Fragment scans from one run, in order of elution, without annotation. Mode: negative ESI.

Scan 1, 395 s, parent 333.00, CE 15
strong (>30%): 152.9264 162.9568 170.9378 198.9332 243.8828 279.0835
medium (5-30%): 154.8974 172.9355 172.9798 173.1694 182.9248 196.9472 214.9742 315.8659

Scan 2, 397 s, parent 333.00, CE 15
strong (>30%): 110.9118 152.9199 152.9278 162.9550 170.9396 180.9648 199.9334 200.9203 221.8876
medium (5-30%): 190.8996 200.8841 207.9992 243.8809 267.9088

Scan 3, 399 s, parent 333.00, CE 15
strong (>30%): 170.9376 171.9375 198.9337 204.8963 204.9120 206.9373 208.9596 268.8709 276.8318 288.9668
medium (5-30%): 134.9171 182.9060 197.8442 243.8772

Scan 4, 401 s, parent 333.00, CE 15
strong (>30%): 140.9169 144.9472 152.9253 154.9220 162.9401 170.9397 180.9658 190.8566 198.9284 198.9341 211.8874 225.8752 248.8991 288.7936

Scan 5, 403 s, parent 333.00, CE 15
strong (>30%): 152.9245 180.9679 198.9342 249.9064
medium (5-30%): 152.9286 200.9305 202.9329 203.8798 206.9133 220.9088 224.9005 243.8823 264.8589 266.9012

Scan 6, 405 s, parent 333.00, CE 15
strong (>30%): 112.9860 148.9617 162.9565 170.9357 180.9686 196.8678 198.9334 200.8828 208.9597 243.8826 266.9100 315.8305
medium (5-30%): 152.9314 268.8669

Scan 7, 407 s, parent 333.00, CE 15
strong (>30%): 138.9404 140.9190 152.9282 172.9355 176.8592 180.9221 198.9353 206.9267 220.8792 222.9187 249.8986 255.3151 286.9205 315.2009

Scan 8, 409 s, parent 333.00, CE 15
strong (>30%): 140.9178 147.0817 152.9260 154.9060 170.9409 175.0465 180.9682 198.9310 200.9294 209.9678 248.9132 264.8195 266.9132 276.9402

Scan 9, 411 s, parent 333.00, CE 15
strong (>30%): 132.9806 152.9283 162.9564 198.9342 248.9002 268.9066 286.9579 302.6716
medium (5-30%): 154.8978 170.9400 180.9112 230.8628 232.8360 242.8860

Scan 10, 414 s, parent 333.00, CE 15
strong (>30%): 152.9269 162.9558 170.9386 208.9633
medium (5-30%): 153.9285 164.8391 171.9383 180.9142 198.9342 206.8811 206.9851 243.8810 248.8730 286.9155

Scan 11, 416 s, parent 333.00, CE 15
strong (>30%): 150.8968 152.9227 158.8954 171.9393 172.9323 197.9066 198.9314 198.9364 208.9614 220.9054 243.8872 247.9120 266.9136 286.9604

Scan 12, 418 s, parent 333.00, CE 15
strong (>30%): 114.9896 148.9485 152.9275 162.9487 180.8484 180.9117 185.0167 198.9258 198.9386 208.9648 230.8869 257.9264 268.0602 286.9583

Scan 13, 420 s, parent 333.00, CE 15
strong (>30%): 110.9287 135.9182 162.9572 166.9284 170.9377 180.9663 198.9308 198.9380 199.9327 224.9182 225.8720 289.8275
medium (5-30%): 129.9547 247.8128

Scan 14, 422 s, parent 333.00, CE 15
strong (>30%): 150.9484 152.9261 169.0849 170.9370 198.1897 198.9314 200.9305 208.9480 208.9593 219.9028 220.9154 224.8765 245.8636 266.9061

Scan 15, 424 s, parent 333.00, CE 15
strong (>30%): 134.9174 154.9223 180.9669 198.9350 200.8837 211.0829 220.8688 226.8786 230.9302
medium (5-30%): 122.9435 170.9369 180.9231 186.8995 198.9221

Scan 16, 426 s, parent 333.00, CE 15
strong (>30%): 78.9594 112.9875 127.0421 156.8932 156.9991 161.9915 198.9306 198.9384 208.9353 220.9164 240.9335 285.9196 308.9460 315.1479

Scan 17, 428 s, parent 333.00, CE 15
strong (>30%): 149.9515 152.9283 170.9397 171.9374 174.9564 196.8661 198.9317 198.9373 201.8345 244.8469 315.0640
medium (5-30%): 144.9435 194.9999 212.8508

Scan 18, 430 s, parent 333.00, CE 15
strong (>30%): 120.9567 150.9482 152.9279 163.9564 164.9550 169.0852 170.9386 180.9106 195.0629 218.9797 220.8834 230.9330 232.0964 236.2757

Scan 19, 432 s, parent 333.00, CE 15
strong (>30%): 120.9563 140.9195 148.9672 170.9385 198.9364 200.9226 200.9305 221.8892 266.9047 268.8782 274.8262 284.9264 291.8971 325.9146

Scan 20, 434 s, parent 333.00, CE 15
strong (>30%): 104.9605 172.8878 198.9333 200.9314 205.9121 208.9530 221.8260 225.0152 238.9146 239.9090 243.8800 264.8657 265.8826 306.8940

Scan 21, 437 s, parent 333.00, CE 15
strong (>30%): 152.9270 152.9721 162.9567 170.9375 195.8325 198.9330 200.8793 200.9288 202.0424 243.8788 266.9082 276.9494 288.9719 305.0374

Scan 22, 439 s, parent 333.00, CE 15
strong (>30%): 154.9259 162.9563 170.9390 198.9320
medium (5-30%): 124.8934 150.8996 152.9267 160.9366 185.0297 195.9616 198.8667 200.9262 260.8723 287.0479

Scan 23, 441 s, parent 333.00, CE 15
strong (>30%): 87.9264 119.9107 138.9206 139.9209 152.9267 184.8790 198.9337 208.9612 266.9031
medium (5-30%): 99.9270 146.9834 153.9286 198.9286 291.0605

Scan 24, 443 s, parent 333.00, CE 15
strong (>30%): 164.9252 170.9400 173.8942 179.8912 198.9322 208.9620 243.8792
medium (5-30%): 104.9613 122.9543 144.9450 154.9144 178.9669 227.1256 242.8232

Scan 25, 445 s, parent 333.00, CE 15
strong (>30%): 138.9199 198.9339 243.8782
medium (5-30%): 112.9260 154.0934 162.8799 162.9455 170.9404 193.9911 200.8880 207.1395 241.8857 267.8766 274.9178

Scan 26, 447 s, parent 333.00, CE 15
strong (>30%): 132.9801 152.9235 198.9330 213.1753 268.8674
medium (5-30%): 157.0000 170.9352 180.9695 196.1535 198.9427 221.8365 264.8587 266.9102 268.8887

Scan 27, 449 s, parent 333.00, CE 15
strong (>30%): 144.9490 163.9549 164.9526 180.9688 195.0344 198.9328 200.8809 206.8278 220.9154 224.8812 265.8872 268.9093 275.8289 318.1239

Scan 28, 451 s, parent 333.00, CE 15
strong (>30%): 122.9485 148.9487 152.9725 154.9063 162.9554 172.9343 176.9129 180.9691 198.9331 206.9008 220.8992 265.8827 268.8923 272.8500

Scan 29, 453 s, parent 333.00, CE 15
strong (>30%): 99.9251 140.9191 152.9292 170.8941 170.9387 198.9337 200.9339 211.9906 248.8973 263.9546
medium (5-30%): 162.9547 198.8103 262.9516 265.9431

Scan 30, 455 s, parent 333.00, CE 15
strong (>30%): 152.9262 154.9251 162.9543 170.9382 198.9342 200.8849 208.9672 220.8960 245.0116 248.8283 250.9294 266.9085 268.9047 273.9920

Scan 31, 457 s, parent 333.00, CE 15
strong (>30%): 112.9229 134.9197 176.8589 178.9123 180.9659 200.9302 221.8880 226.8785 248.9008 256.2801 264.8640 266.9114 271.8778 315.9054

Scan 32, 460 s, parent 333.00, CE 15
strong (>30%): 136.9724 152.9271 152.9875 157.0013 170.9388 171.9423 172.8852 180.9112 180.9650 188.8654 268.9094 287.8282 290.9030 324.8067

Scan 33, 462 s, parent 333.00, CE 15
strong (>30%): 128.9019 144.0772 152.9280 162.9074 168.9029 170.9366 198.9309 200.8814 200.9337 243.8853 266.0554 267.9069 268.9168 293.9377

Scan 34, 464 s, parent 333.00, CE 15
strong (>30%): 116.9294 131.0128 136.9447 142.9511 152.9262 154.8981 170.9392 198.9317 215.7889 243.8795 260.9066 271.8776 274.8257 292.1231

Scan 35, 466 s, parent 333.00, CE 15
strong (>30%): 128.8928 136.8976 172.8931 180.9663 181.9676 184.9081 198.9345 210.9540 248.8997 253.0923 268.9121 276.8343 294.1227 308.7924

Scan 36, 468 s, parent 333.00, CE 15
strong (>30%): 130.9984 152.9294 198.9328 198.9376 198.9703 200.9284 208.9607 219.9629 248.9100 256.9281 266.9156
medium (5-30%): 212.8829 239.8484 258.8984

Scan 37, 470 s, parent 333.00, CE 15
strong (>30%): 152.9282 154.9006 156.8894 170.9426 180.9670 198.9352 199.9298 208.9596 231.1063 243.8807 265.8297 268.8660 268.8722 274.8291

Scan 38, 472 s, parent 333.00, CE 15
strong (>30%): 150.9483 198.9343 199.9339 200.8802 208.9681 243.8845 267.8105
medium (5-30%): 134.8941 135.9134 148.9512 151.9723 152.9274 194.9065 198.8864

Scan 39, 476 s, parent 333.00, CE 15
strong (>30%): 110.9140 144.9447 154.9248 180.9671 187.8851 198.9315 206.9795 208.9594 209.9611 228.0392 248.9107 253.1534 265.0965 272.8296

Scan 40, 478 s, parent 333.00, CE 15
strong (>30%): 150.9481 170.9387 198.9330 273.0145 274.8265
medium (5-30%): 84.9792 94.9267 144.9461 187.8791 194.9239 210.9606 216.9633 223.8782 276.9405

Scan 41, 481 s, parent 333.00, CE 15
strong (>30%): 130.8998 140.9196 152.9164 163.9603 172.9338 176.9156 198.9329 200.9316 208.9642 243.8767 244.8930 245.8438 251.1650 266.9088

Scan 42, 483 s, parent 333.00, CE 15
strong (>30%): 96.9602 115.0424 130.9845 139.1140 144.9456 153.9269 170.9080 170.9377 198.9348 243.0876 243.8865 257.1412 262.9020
medium (5-30%): 267.9076

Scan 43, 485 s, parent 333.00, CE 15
strong (>30%): 140.9175 170.9389 198.9335 267.1288
medium (5-30%): 67.8908 148.9617 150.9672 198.9292 200.8841 200.9296 205.0503 274.8248 286.9608 290.1374

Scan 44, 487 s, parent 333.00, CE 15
strong (>30%): 138.9197 152.9268 152.9309 152.9710 154.9243 158.9819 180.9647 196.8705 200.9313 220.9156 230.9903 235.0247 266.9103 277.0101

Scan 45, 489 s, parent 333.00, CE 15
strong (>30%): 138.9229 144.8721 152.9312 159.8898 170.9415 172.9335 197.9062 198.9353 200.8851 201.8437 204.0371 206.9060 225.8755 248.9058

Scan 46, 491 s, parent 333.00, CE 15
strong (>30%): 96.9297 135.9186 152.9208 152.9274 162.9537 170.9394 172.9357 174.8751 180.9648 198.9350 243.8816 244.8936 248.8959 261.8929

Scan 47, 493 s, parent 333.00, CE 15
strong (>30%): 113.0116 125.0543 134.9113 147.9725 162.9559 170.9405 196.8679 198.9323 200.8834 234.9073 243.8842 265.0475 267.9107 268.8734

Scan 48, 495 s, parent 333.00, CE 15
strong (>30%): 74.0027 113.9260 116.9271 130.9862 152.9245 160.0058 164.8983 180.9160 180.9693 190.1022 198.9348 200.8812 200.9290 222.8993

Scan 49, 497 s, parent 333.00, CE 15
strong (>30%): 96.9601 148.9524 150.9482 152.9253 154.9274 170.9376 190.8565 198.9343 199.9319 209.9591 225.8699 265.0559 313.8977
medium (5-30%): 115.9181

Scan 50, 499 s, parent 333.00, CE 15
strong (>30%): 134.9182 180.9180 198.9326 208.9567 230.8777 260.0994 265.8792 266.9099 267.9200 276.8256 298.0945
medium (5-30%): 135.9147 137.0392 151.9490

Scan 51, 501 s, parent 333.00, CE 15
strong (>30%): 94.9583 96.9608 103.9196 129.0057 138.9219 150.8642 152.9297 170.9374 195.0855 204.9051 265.1178 266.9043 291.8879 316.8195

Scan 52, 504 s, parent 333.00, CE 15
strong (>30%): 92.9608 118.9694 170.9361 198.9335 199.9398 200.8815 200.9323 220.9646 243.8742 268.9137 269.0917 286.8884 289.0380 289.0617

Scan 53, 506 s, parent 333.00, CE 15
strong (>30%): 96.9613 116.9278 156.8959 172.9328 196.8718 197.9772 198.9335 200.8870 210.9195 223.0437 233.1189 266.9089 273.1715 290.2117

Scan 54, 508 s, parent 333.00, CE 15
strong (>30%): 122.9509 155.0831 166.8681 170.9378 180.9665 198.9355 199.9406 208.9634 213.8507 213.8859 221.8927 243.8807 266.1512 266.9075

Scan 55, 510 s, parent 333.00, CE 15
strong (>30%): 93.0362 136.9619 154.9255 176.9153 177.9049 198.9342 225.8755 289.1555
medium (5-30%): 180.9654 198.8663 210.9512 220.9029 220.9089 239.8451

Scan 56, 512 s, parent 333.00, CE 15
strong (>30%): 94.9295 136.9155 148.9509 152.9252 152.9325 164.9330 187.1121 196.8882 198.9319 199.9371 200.8827 222.9005 265.8287 266.9099

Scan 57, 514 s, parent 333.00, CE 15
strong (>30%): 96.9605 138.9194 150.9501 190.9540 193.1295 196.8681 198.9386 200.8784 200.8879 200.9299 243.8810 271.1066 271.8352 288.9081

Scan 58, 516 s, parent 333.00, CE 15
strong (>30%): 150.9464 152.9259 170.9382 182.9582 200.8828 208.9588 243.8798 248.9002
medium (5-30%): 122.8943 138.9079 191.8553 198.8612 261.8455 265.8382

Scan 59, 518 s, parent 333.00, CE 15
strong (>30%): 125.8738 162.9542 180.9684 196.8738 198.9325 200.8806 240.9131 268.9052 289.9959 293.8124
medium (5-30%): 152.8939 164.8983 243.8843 331.0873

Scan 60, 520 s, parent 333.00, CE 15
strong (>30%): 126.9043 134.9149 152.9314 154.9243 170.9372 180.9676 198.9348 200.8812 218.0792 240.9299 243.8789 248.8961 253.8217 289.0726

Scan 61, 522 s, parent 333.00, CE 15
strong (>30%): 80.0700 103.9235 152.9283 154.8953 177.9167 180.9653 198.9312 200.8820 208.9568 234.8645 243.8800 266.9072 276.9394
medium (5-30%): 162.9568

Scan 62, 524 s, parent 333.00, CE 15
strong (>30%): 76.9703 152.9265 154.9263 159.0309 163.9543 163.9583 172.9338 196.8681 263.1383 274.8300 275.2408 286.9166 289.1118 305.1021

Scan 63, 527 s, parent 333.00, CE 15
strong (>30%): 152.9283 154.8974 158.9849 170.9392 176.8762 192.9081 200.8798 200.9336 222.9066 243.8846 265.1526 274.8267 286.9582 289.1155

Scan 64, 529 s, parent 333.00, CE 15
strong (>30%): 113.0086 130.0305 154.9090 157.0030 162.9600 170.9376 198.9365 241.8899 243.8822 244.8661 265.1462 265.2336 287.0256 289.1193

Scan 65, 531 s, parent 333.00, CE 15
strong (>30%): 151.9488 152.9295 154.8981 154.9224 170.9330 170.9375 196.8724 198.9350 200.8822 217.0877 226.8826 243.8809 252.9039 288.8389

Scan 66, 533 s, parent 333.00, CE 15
strong (>30%): 152.9255 162.8416 176.9732 186.1030 198.9340 200.8814 210.9209 220.9028 221.8917 239.8719 243.8796 250.8988 265.1466 290.0488

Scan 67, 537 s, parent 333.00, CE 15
strong (>30%): 76.9729 132.0213 138.9220 152.9297 162.9578 170.9366 196.8700 198.9380 200.8822 200.9304 234.0532 243.8845 248.8977 268.8595

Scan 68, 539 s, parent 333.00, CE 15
strong (>30%): 152.9291 153.9174 198.9327 200.8828 200.9318 210.9585 314.9450
medium (5-30%): 57.0353 99.9266 154.9209 154.9280 183.1002 243.8856 264.7883

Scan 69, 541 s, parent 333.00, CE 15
strong (>30%): 74.9948 99.9272 129.0066 148.8396 156.8907 158.9098 162.9550 174.9588 191.9517 200.8813 220.9088 238.9658 261.8917 268.8688

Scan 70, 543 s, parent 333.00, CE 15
strong (>30%): 122.8953 152.9339 170.9404 180.9711 198.9339 200.8871 200.9322 201.9340 224.8657 225.8725 258.8883 286.9139 287.1313 293.0995

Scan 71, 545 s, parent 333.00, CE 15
strong (>30%): 138.9299 147.0812 150.9475 152.9191 152.9751 156.9087 162.9550 176.9109 198.9361 200.8793 233.0917 240.8451 249.1098 266.0514

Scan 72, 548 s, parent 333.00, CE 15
strong (>30%): 152.9272 161.0697 174.9601 175.8804 190.9668 198.9345 200.8826 207.8526 227.1326 248.1040 265.1463 266.9131 288.9013
medium (5-30%): 215.8371

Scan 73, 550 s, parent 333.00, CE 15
strong (>30%): 134.8955 146.9760 152.9299 153.0224 170.9410 180.9191 198.9296 198.9347 208.9705 225.0638 243.8804 265.1445 266.9125 269.8047

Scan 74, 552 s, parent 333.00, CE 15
strong (>30%): 103.9216 134.8951 152.9291 162.9565 168.9064 170.9370 180.9669 200.8857 224.9196 255.8437 265.1536 265.1693 271.8197 304.8883

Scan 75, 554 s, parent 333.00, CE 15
strong (>30%): 134.9632 170.9377 172.9764 175.1156 182.9613 196.8725 198.9350 208.9664 248.8810 248.9054 265.1512 265.8315 268.9167 274.7769

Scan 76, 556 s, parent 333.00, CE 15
strong (>30%): 103.9197 106.9582 152.9267 159.0865 190.0356 215.9763 225.8678 225.8761 227.2050 235.1375 243.8799 248.9086 261.8932 287.8270

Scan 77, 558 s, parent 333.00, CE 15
strong (>30%): 103.9203 138.9216 146.9601 154.9006 158.0717 162.9565 162.9614 174.8890 197.1561 200.9260 235.1016 243.8827 266.9132 291.2061

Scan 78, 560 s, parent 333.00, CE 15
strong (>30%): 99.0840 138.9212 146.9648 152.9274 162.9563 165.0251 198.9329 210.9564 241.0424 243.8783 264.8596 266.9079 283.8405 304.9026

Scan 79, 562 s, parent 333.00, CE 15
strong (>30%): 96.9611 136.0596 140.9215 152.9285 180.9212 198.9334 207.8591 209.1205 243.8788 256.9252 265.1483 266.9091 269.0395 308.9011

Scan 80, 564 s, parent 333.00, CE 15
strong (>30%): 96.9620 171.9461 198.9331 308.2368
medium (5-30%): 153.9286 164.9247 164.9470 173.0023 174.9613 200.8801 208.9637 210.8804 249.1183 251.0981

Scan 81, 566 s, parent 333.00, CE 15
strong (>30%): 79.9614 105.9036 127.0800 196.8660 198.9353 220.8895 225.8728 238.9131 248.8982 251.0986 263.9002 265.1497 268.9089 291.1089

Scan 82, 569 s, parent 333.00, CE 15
strong (>30%): 96.9618 120.9622 122.8966 145.9492 151.0504 151.9494 152.9281 170.9405 180.9647 198.9324 198.9377 221.8299 240.9461 274.7711

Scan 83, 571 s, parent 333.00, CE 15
strong (>30%): 116.9314 125.0959 138.9286 140.9829 148.9489 154.8875 170.9014 174.9630 180.9675 199.9329 219.8497 222.1254 232.8398 304.0595

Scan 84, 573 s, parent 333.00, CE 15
strong (>30%): 104.9636 119.1127 128.8957 135.9181 136.9369 157.9227 186.0025 198.9349 224.9938 241.9286 244.8020 260.8492 263.9990 264.1375

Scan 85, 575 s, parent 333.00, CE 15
strong (>30%): 103.9894 143.0580 159.0523 162.9588 170.9349 170.9404 172.8890 187.0517 195.1452 198.9349 211.9208 224.8913 224.9125 291.1990

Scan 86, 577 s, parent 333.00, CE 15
strong (>30%): 79.9577 141.9260 143.0549 153.9263 154.9227 170.9389 200.8843 209.1126 214.0762 220.9919 222.9199 243.8842 265.1474
medium (5-30%): 114.9904

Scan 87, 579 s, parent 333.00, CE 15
strong (>30%): 99.9263 112.9872 132.9872 152.9288 164.8340 180.9131 184.9049 198.9324 200.9328 202.1173 207.1019 220.9876 241.9354 268.9092

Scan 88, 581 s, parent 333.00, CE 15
strong (>30%): 175.1113 180.9209 200.8817 217.1242 217.1665 225.8735 247.8223 287.1712 315.1981
medium (5-30%): 137.1051 152.9285 154.8982 271.2084 291.1994

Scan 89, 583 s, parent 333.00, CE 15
strong (>30%): 113.0978 191.1446 198.9356 235.1347 315.2005
medium (5-30%): 96.9611 109.0667 140.9199 175.1125 204.1164 206.9402 254.9585 286.9665 316.2009

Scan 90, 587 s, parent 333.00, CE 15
strong (>30%): 96.9609 138.9211 141.1322 150.9480 152.9267 187.1317 198.9324 200.8809 204.9540 206.9370 229.8622 258.8454 276.8781 306.8453

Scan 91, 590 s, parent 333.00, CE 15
strong (>30%): 96.9606 170.9426 187.1347 198.9361 258.9193
medium (5-30%): 140.9136 146.9413 153.9338 163.9568 164.9565 184.9010 236.9297 259.9050 266.9064

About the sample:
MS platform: Waters SYNAPT G2-S
